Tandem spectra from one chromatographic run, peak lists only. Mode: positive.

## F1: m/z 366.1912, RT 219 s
- +++ >30%: 215.081, 364.247, 366.188
- ++ 10-30%: 163.043, 165.049, 195.056, 364.161
- + <10%: 172.122, 346.236, 349.224

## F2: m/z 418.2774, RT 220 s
- +++ >30%: 418.276
- ++ 10-30%: 132.066, 232.157
- + <10%: 179.099, 249.109, 304.171, 311.224, 400.257, 416.226, 416.296

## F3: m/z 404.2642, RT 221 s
- +++ >30%: 118.050, 404.263
- ++ 10-30%: 218.133, 402.289
- + <10%: 211.136, 218.172, 290.164, 311.219, 358.255, 402.260

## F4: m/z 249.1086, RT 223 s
- +++ >30%: 91.053, 118.038, 121.103, 142.127, 175.116, 188.155, 213.173, 215.177, 219.067, 231.197

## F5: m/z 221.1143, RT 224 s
- +++ >30%: 221.111
- ++ 10-30%: 99.049, 147.063, 151.049, 161.124, 163.138, 202.042
- + <10%: 181.101, 203.062, 204.114

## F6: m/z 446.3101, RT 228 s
- +++ >30%: 160.096, 446.310
- ++ 10-30%: 332.205, 444.288
- + <10%: 142.083, 161.098, 260.181, 311.221, 314.194, 428.263

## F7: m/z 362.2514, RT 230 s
- +++ >30%: 163.077, 342.232, 360.237, 362.249
- ++ 10-30%: 105.034, 173.118, 184.133, 209.119, 324.218, 344.218

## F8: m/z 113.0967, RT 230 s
- +++ >30%: 95.087, 113.099
- + <10%: 96.068, 96.962

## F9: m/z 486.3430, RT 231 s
- +++ >30%: 486.341
- ++ 10-30%: 200.125, 484.312
- + <10%: 184.133, 211.133, 270.200, 300.216, 356.241, 468.327, 483.326

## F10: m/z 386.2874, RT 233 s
- +++ >30%: 200.164, 386.289
- ++ 10-30%: 172.135, 277.211, 366.228, 368.249, 370.302, 384.196, 384.239, 384.269

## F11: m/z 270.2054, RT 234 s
- +++ >30%: 270.204
- + <10%: 83.053, 121.042, 125.052, 149.127, 208.195, 210.194, 234.130, 235.080, 251.161

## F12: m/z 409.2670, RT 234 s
- +++ >30%: 409.267
- + <10%: 123.055, 141.068, 239.107, 292.228, 310.236, 391.251, 392.255, 407.204, 407.266

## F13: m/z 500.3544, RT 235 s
- +++ >30%: 498.340, 500.357
- ++ 10-30%: 214.143, 498.279
- + <10%: 172.131, 182.156, 211.131, 314.231, 482.337, 497.314

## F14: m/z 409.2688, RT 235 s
- +++ >30%: 409.267
- ++ 10-30%: 391.293, 407.304
- + <10%: 123.055, 141.067, 145.093, 253.139, 390.267, 391.267, 407.258

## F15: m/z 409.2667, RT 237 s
- +++ >30%: 409.269
- ++ 10-30%: 391.262, 392.258, 407.211, 407.259
- + <10%: 149.059, 187.097, 350.227, 390.262, 394.260

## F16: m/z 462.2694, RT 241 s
- +++ >30%: 118.050, 275.201, 293.195, 444.231, 444.307, 446.278, 459.294, 460.288, 460.330
- ++ 10-30%: 249.165

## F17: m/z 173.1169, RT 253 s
- +++ >30%: 109.103, 155.113
- ++ 10-30%: 93.058, 95.085, 96.097, 114.092, 125.099, 154.959, 155.084
- + <10%: 109.050

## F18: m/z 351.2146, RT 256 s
- +++ >30%: 351.212
- + <10%: 181.130, 315.179, 316.205, 317.190, 332.197, 332.244, 333.215, 333.258, 349.204

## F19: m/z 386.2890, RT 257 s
- +++ >30%: 172.138, 200.158, 214.138, 258.173, 293.207, 351.232, 366.233, 384.274, 386.287
- ++ 10-30%: 212.165

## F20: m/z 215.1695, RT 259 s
- +++ >30%: 95.089, 130.048
- ++ 10-30%: 83.062, 84.048, 119.090, 137.121, 148.062, 149.138, 151.111, 215.173

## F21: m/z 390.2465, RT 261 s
- +++ >30%: 118.051, 189.111, 390.245
- ++ 10-30%: 102.058, 173.118, 190.120, 388.270
- + <10%: 112.042, 171.108, 388.312

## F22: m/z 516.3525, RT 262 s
- +++ >30%: 516.351
- ++ 10-30%: 172.134, 293.210, 295.226, 498.362, 514.305, 514.364
- + <10%: 194.119, 211.137, 294.221

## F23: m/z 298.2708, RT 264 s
- +++ >30%: 298.269
- ++ 10-30%: 252.199, 253.192, 257.245, 262.181, 279.207, 280.191, 282.207, 282.285, 296.249

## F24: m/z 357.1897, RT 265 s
- +++ >30%: 189.109
- ++ 10-30%: 125.096, 168.103, 171.099, 202.146, 283.177, 320.185, 337.196, 339.186, 355.254

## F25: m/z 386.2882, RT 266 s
- +++ >30%: 230.137, 386.289
- ++ 10-30%: 184.130, 212.128, 231.138, 384.240, 384.274, 384.306
- + <10%: 269.194, 351.226

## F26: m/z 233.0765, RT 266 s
- +++ >30%: 233.075
- + <10%: 87.928, 136.080, 139.109, 174.089, 175.112, 191.188, 192.090, 192.134, 231.057

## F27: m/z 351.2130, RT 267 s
- +++ >30%: 351.212
- + <10%: 129.070, 225.093, 247.211, 315.207, 333.211, 335.217, 349.174, 349.196, 349.284

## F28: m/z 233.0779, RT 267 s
- +++ >30%: 233.076
- ++ 10-30%: 215.170
- + <10%: 122.095, 149.079, 149.116, 152.147, 163.111, 179.101, 179.156, 207.061

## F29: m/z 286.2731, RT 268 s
- +++ >30%: 286.275
- ++ 10-30%: 154.115, 249.177, 251.194
- + <10%: 109.106, 155.085, 226.201, 267.173, 268.181, 268.222

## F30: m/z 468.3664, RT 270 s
- +++ >30%: 466.347, 468.366
- ++ 10-30%: 172.130, 268.226
- + <10%: 173.139, 182.153, 200.152, 254.205, 465.339, 466.248

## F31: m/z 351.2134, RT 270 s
- +++ >30%: 351.210
- ++ 10-30%: 250.136, 333.183, 349.194, 349.290
- + <10%: 225.110, 235.208, 250.156, 317.195, 335.231

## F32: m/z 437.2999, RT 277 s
- +++ >30%: 435.325, 437.300
- ++ 10-30%: 417.313
- + <10%: 248.191, 291.201, 307.209, 418.287, 419.321, 420.275, 434.316

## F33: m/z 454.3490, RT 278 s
- +++ >30%: 454.352
- ++ 10-30%: 140.104, 298.202, 452.325
- + <10%: 158.117, 172.139, 298.150, 419.288, 452.258, 452.277

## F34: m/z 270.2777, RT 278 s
- +++ >30%: 270.280
- ++ 10-30%: 95.085, 109.101, 233.170, 251.199, 252.209
- + <10%: 99.082, 121.098, 123.121, 251.166

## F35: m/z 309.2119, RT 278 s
- +++ >30%: 176.032, 194.046, 273.188, 275.205, 290.210, 291.199, 292.212, 293.212, 307.191, 309.209

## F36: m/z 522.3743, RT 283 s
- +++ >30%: 300.286
- ++ 10-30%: 301.289, 339.261, 486.320, 504.334, 520.337
- + <10%: 148.060, 265.254, 487.327, 520.298

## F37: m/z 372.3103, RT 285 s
- +++ >30%: 372.309
- ++ 10-30%: 353.273, 356.247
- + <10%: 200.128, 338.225, 353.238, 354.296, 356.202, 370.254, 370.326

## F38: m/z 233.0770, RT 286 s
- +++ >30%: 233.080
- + <10%: 107.040, 116.039, 135.042, 147.071, 151.146, 172.172, 198.122, 202.104, 216.183

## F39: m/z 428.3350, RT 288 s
- +++ >30%: 428.334
- ++ 10-30%: 146.079
- + <10%: 128.070, 130.054, 272.188, 408.251, 411.237, 426.277, 426.324, 426.352

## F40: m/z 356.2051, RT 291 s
- +++ >30%: 168.102
- + <10%: 121.102, 137.088, 168.049, 169.106, 189.111, 337.264, 338.279, 354.232, 354.263

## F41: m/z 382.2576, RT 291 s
- +++ >30%: 148.059, 217.190, 380.240, 382.252
- ++ 10-30%: 95.086, 130.049, 210.109, 235.196, 263.133, 277.154

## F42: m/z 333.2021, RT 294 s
- +++ >30%: 333.202
- ++ 10-30%: 149.061, 279.233, 297.245
- + <10%: 137.047, 139.104, 173.098, 173.122, 251.243, 314.249

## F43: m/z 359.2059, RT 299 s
- +++ >30%: 189.110, 341.197, 359.211
- ++ 10-30%: 135.080, 163.075, 171.100, 197.116, 323.179, 342.201, 344.215

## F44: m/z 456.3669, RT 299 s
- +++ >30%: 456.368
- ++ 10-30%: 174.113
- + <10%: 95.088, 138.093, 175.120, 209.119, 211.136, 277.217, 295.227, 454.306

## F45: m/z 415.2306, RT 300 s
- +++ >30%: 93.069, 101.026, 123.028, 125.094, 137.100, 181.120, 207.099, 243.114, 397.223, 413.293

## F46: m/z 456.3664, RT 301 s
- +++ >30%: 456.366
- ++ 10-30%: 95.086, 174.104, 193.124, 227.131, 295.227, 298.193, 359.296, 454.297, 454.326

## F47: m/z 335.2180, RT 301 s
- +++ >30%: 335.217
- ++ 10-30%: 301.207, 319.223, 333.206
- + <10%: 105.073, 108.014, 135.111, 184.822, 299.205, 317.213

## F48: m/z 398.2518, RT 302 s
- +++ >30%: 398.254
- ++ 10-30%: 151.154, 172.134, 251.174, 251.198, 380.251, 380.284, 396.233, 396.296, 396.354

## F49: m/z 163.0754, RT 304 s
- +++ >30%: 163.076
- ++ 10-30%: 105.033

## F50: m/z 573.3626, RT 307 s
- +++ >30%: 261.121, 277.214, 293.209, 295.225, 335.216
- ++ 10-30%: 189.114, 211.136, 227.125, 262.178, 570.408

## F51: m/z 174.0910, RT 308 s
- +++ >30%: 105.066, 174.090
- ++ 10-30%: 107.052, 156.075
- + <10%: 91.054, 109.102, 155.103, 157.114

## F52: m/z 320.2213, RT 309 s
- +++ >30%: 302.207, 320.218
- + <10%: 95.089, 105.040, 163.111, 176.107, 204.139, 230.143, 274.210, 303.227

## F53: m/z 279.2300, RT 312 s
- +++ >30%: 279.228
- ++ 10-30%: 113.101, 121.099, 161.134, 261.224, 262.180, 277.214
- + <10%: 105.072, 127.117, 243.218

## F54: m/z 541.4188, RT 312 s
- +++ >30%: 541.420
- ++ 10-30%: 130.121, 148.058, 189.115, 260.156, 295.229, 331.185, 538.354, 539.319, 539.370

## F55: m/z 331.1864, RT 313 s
- +++ >30%: 295.222, 331.185
- ++ 10-30%: 93.073, 149.059, 173.105, 279.230, 311.187, 314.212, 315.199, 329.215

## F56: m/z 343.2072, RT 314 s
- +++ >30%: 95.087, 105.036, 109.101, 163.080, 343.212
- ++ 10-30%: 155.106, 164.081, 165.092, 189.115, 201.100

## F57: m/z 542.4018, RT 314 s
- +++ >30%: 542.402
- ++ 10-30%: 196.131, 214.142, 260.148
- + <10%: 187.129, 233.078, 335.224, 338.270, 356.273, 540.344

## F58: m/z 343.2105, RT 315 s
- +++ >30%: 163.074, 189.109, 325.230, 343.212
- ++ 10-30%: 99.080, 153.092, 172.136, 173.114, 323.192, 325.191

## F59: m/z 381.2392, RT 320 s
- +++ >30%: 98.986, 192.138, 265.252, 290.212, 364.245
- ++ 10-30%: 164.109, 194.111, 266.254, 365.253
- + <10%: 139.118

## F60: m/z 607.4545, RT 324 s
- +++ >30%: 277.214, 295.223, 298.276, 300.285, 335.223, 337.045, 337.103, 338.111, 604.432, 605.442

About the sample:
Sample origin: Homo sapiens
Instrument: maXis
Preparation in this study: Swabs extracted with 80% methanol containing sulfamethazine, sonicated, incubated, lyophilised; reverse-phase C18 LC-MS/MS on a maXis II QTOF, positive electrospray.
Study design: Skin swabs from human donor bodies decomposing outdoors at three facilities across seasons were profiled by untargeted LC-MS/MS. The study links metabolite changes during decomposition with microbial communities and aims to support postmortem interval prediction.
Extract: 80% methanol
Method: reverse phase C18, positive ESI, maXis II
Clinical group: deceased
Material: skin swab
Treatment: decomposition of donor body outdoors
Study: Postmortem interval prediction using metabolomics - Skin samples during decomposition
